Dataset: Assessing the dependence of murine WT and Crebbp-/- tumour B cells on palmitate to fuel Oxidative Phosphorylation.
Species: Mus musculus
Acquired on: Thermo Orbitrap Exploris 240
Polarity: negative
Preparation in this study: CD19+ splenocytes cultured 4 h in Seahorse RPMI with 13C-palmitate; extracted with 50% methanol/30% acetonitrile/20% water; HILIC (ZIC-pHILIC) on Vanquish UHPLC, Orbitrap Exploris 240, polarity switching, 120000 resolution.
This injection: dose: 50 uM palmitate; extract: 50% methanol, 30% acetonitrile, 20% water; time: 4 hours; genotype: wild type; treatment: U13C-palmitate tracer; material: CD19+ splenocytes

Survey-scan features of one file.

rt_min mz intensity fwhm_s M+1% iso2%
6.77 168.067 4.7e4 71 - -
6.77 164.840 4.5e4 5 - -
6.77 213.150 4.1e4 70 - -
6.77 241.144 3.9e4 13 - -
6.77 297.153 3.8e4 46 - -
6.77 111.045 3.8e4 153 - -
6.77 239.093 3.7e4 25 - -
6.77 103.040 3.6e4 105 - -
6.77 213.113 3.6e4 113 - -
6.77 388.877 3.5e4 5 - -
6.78 197.808 4.1e5 5 - -
6.78 195.811 3.1e5 6 - -
6.78 226.012 2.7e5 6 - -
6.78 99.009 2.6e5 38 - -
6.78 199.805 2.0e5 5 - -
6.78 111.009 1.3e5 40 - -
6.78 228.009 1.1e5 11 - -
6.78 179.056 1.1e5 8 - -
6.78 135.895 7.2e4 7 - -
6.78 422.159 6.9e4 8 - -
6.78 82.954 5.6e4 7 - -
6.78 542.007 5.5e4 6 - -
6.78 216.088 5.3e4 10 - -
6.78 241.072 3.7e4 41 - -
6.78 282.252 3.5e4 33 - -
6.78 362.026 3.5e4 21 - -
6.80 169.834 3.1e5 11 - -
6.80 184.062 2.1e5 91 - -
6.80 140.072 1.4e5 100 - -
6.80 173.829 5.9e4 13 - -
6.80 371.136 5.7e4 7 - -
6.81 167.837 3.5e5 12 - -
6.81 168.836 8.4e4 12 - -
6.81 134.865 6.2e4 24 - -
6.81 137.036 3.7e4 46 - -
6.81 523.996 3.5e4 6 - -
6.83 224.013 3.2e5 9 - -
6.83 170.833 1.5e5 14 - -
6.83 363.023 1.4e5 21 - -
6.83 171.832 1.3e5 5 - -
